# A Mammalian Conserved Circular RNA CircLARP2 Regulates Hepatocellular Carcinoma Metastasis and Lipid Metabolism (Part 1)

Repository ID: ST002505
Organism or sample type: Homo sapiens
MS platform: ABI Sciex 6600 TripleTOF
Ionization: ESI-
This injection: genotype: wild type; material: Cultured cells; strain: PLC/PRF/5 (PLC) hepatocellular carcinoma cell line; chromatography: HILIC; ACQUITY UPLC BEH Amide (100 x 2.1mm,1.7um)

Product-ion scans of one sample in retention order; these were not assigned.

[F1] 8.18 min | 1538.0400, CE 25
77.7289 14
78.9584 14
84.9716 16
94.0318 17
140.8689 15
152.9958 20
241.0125 27
253.2190 34
256.4417 16
281.2515 29
301.9536 25
417.2426 26
476.4205 16
807.4952 16
833.5217 87
834.5258 100

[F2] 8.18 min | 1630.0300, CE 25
138.7793 9
150.0645 9
150.4208 9
209.3567 9
241.0118 20
255.2337 18
283.2554 10
303.2337 25
331.1044 10
391.2283 17
857.5193 88
858.5230 100
929.5043 11
1084.1582 11

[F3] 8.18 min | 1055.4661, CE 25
194.7836 18
246.9660 19
301.9037 35
324.9660 82
392.9537 64
399.0025 29
417.0138 100
655.2445 26
758.0718 21
819.5291 21
970.9327 21

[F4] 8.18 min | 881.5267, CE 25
112.9851 100
325.3429 11
594.1042 13
705.8754 12
881.5158 19

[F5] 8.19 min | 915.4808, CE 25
94.0736 7
215.1305 7
241.0124 22
303.2357 19
304.1152 8
305.1716 8
391.2280 15
553.2795 10
857.5220 100

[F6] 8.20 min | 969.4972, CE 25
112.9850 10
133.8324 9
223.0021 11
233.9745 9
241.0139 28
253.2180 16
281.2494 18
319.6856 11
833.5221 100
893.0587 11
917.5224 12

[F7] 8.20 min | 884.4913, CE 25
78.9582 18
112.9849 27
152.9955 36
223.0016 23
241.0124 100
242.0160 14
255.2343 7
259.0240 8
281.2496 74
282.2532 43
297.0396 12
303.2338 64
304.2373 47
417.2430 28
418.2455 24
579.2983 16
580.3000 24
598.3105 7

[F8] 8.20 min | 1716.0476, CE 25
78.9581 8
137.1064 3
152.9954 7
196.6414 3
223.0018 4
241.0124 20
255.2337 19
259.2433 3
297.0391 3
301.9734 4
303.2338 20
391.2269 9
441.2693 3
553.2790 9
857.5214 100
858.5316 9
859.5234 3
1129.4690 3

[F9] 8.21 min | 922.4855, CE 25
148.9982 30
152.9974 38
281.2504 57
303.6675 33
854.4996 100
867.3271 32

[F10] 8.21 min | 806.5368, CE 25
78.9583 16
96.9691 4
98.9434 3
102.9563 10
152.9954 56
253.2196 4
255.2338 100
283.2446 9
327.2347 26
342.3188 4
391.2265 67
409.2375 28
463.2281 7
502.3707 3
719.4662 29
746.5231 7

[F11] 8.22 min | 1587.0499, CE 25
152.9961 9
160.8724 7
215.9457 6
241.0130 30
255.2349 23
259.0220 6
259.2454 6
281.2499 17
303.2329 32
391.2285 10
417.2456 8
467.1867 7
553.2814 12
579.2979 8
722.4324 7
857.5201 100
883.5352 73
909.6131 6

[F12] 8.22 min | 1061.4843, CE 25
118.8555 17
301.9975 16
303.2325 19
309.9551 18
330.9814 18
377.8707 17
398.9740 17
700.9954 16
743.6299 16
857.5242 100

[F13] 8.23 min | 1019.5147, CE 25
100.9669 5
152.9951 7
241.0134 23
281.2494 19
294.8220 6
303.2340 21
315.0507 5
347.3974 5
355.0221 5
357.9200 6
417.2437 11
579.3000 9
883.5389 100
907.3075 6

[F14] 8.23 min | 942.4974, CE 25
112.9851 92
241.0120 62
303.2365 47
399.0014 41
857.5181 64
884.5372 100

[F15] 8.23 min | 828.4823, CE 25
116.9749 96
152.9962 96
159.8018 86
204.2554 79
255.2334 100

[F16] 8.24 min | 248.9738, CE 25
112.9849 7
135.8473 1
180.9112 1
248.9740 100

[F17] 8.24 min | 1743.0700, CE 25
78.9582 23
152.9949 15
211.1420 11
241.0136 59
255.2345 20
281.2476 26
301.9537 17
303.2348 60
304.2371 21
391.2255 15
417.0123 19
431.3387 12
447.0272 12
725.8378 11
857.5260 96
858.5245 88
883.5391 100
884.5384 88

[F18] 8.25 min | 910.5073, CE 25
112.9850 100
144.0703 4
180.9731 9
242.8888 5
504.4895 4
606.7361 5

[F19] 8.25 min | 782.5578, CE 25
140.8414 5
227.2029 5
253.2181 21
255.2339 100
255.2622 9
281.2506 6
296.2077 4
301.9488 18
722.5376 34

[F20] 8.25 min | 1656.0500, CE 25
94.6591 18
99.4716 19
112.6586 16
236.9453 18
241.0114 42
281.2492 38
303.2338 49
422.1240 17
487.9673 18
499.5065 20
620.6585 19
648.9409 19
857.5198 38
858.5210 48
883.5357 100
884.5411 79
1124.0927 26

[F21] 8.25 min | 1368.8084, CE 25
87.0078 46
89.0235 18
147.8546 21
157.1177 20
237.0982 19
290.0890 100
720.0266 24
1368.8011 24

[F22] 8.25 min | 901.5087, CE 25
152.9953 8
241.0127 24
253.2181 16
281.2493 19
299.2578 5
301.9012 10
367.9276 5
417.2451 9
579.2999 6
833.5209 100
843.1384 6
866.3148 5

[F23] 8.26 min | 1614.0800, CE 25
78.9582 11
108.7506 5
112.9849 12
152.9951 17
223.0008 9
241.0121 41
259.2433 5
281.2498 36
282.2521 10
297.0390 8
303.2341 35
304.2377 9
417.2428 15
579.2963 12
580.2993 5
883.5364 98
884.5400 100
1277.7603 5

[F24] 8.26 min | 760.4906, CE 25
140.0107 7
152.9945 4
196.0383 4
213.9229 9
239.2036 5
253.2181 100
267.2346 14
268.2372 8
279.2349 11
281.2496 25
282.2525 10
283.2448 26
301.2188 14
312.9911 4
327.2338 58
450.2645 9
700.4978 7
760.5000 26

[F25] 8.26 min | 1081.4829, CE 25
207.9320 21
236.9482 44
324.9651 78
359.2200 21
369.0577 21
392.9533 57
399.0016 30
417.0156 100
600.7174 21
638.6705 26
683.8983 21
703.2444 28

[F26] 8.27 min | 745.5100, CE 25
78.9582 7
152.9952 3
168.0428 22
253.2177 2
281.2497 7
685.5317 100

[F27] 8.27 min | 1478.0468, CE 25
93.0481 6
227.2029 19
253.2183 100
352.7898 9
688.4907 33
714.5166 36
720.5468 7
731.3267 6
1128.2960 7

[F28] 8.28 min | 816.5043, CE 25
112.9849 100
318.7179 4
588.8644 5
791.3101 4

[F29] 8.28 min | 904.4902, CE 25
89.0232 9
101.0238 5
146.9607 29
152.1590 6
174.9559 100
301.9512 8
620.1767 6
858.6003 16

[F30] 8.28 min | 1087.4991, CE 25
281.2481 13
330.9781 15
883.5341 100
977.4628 18
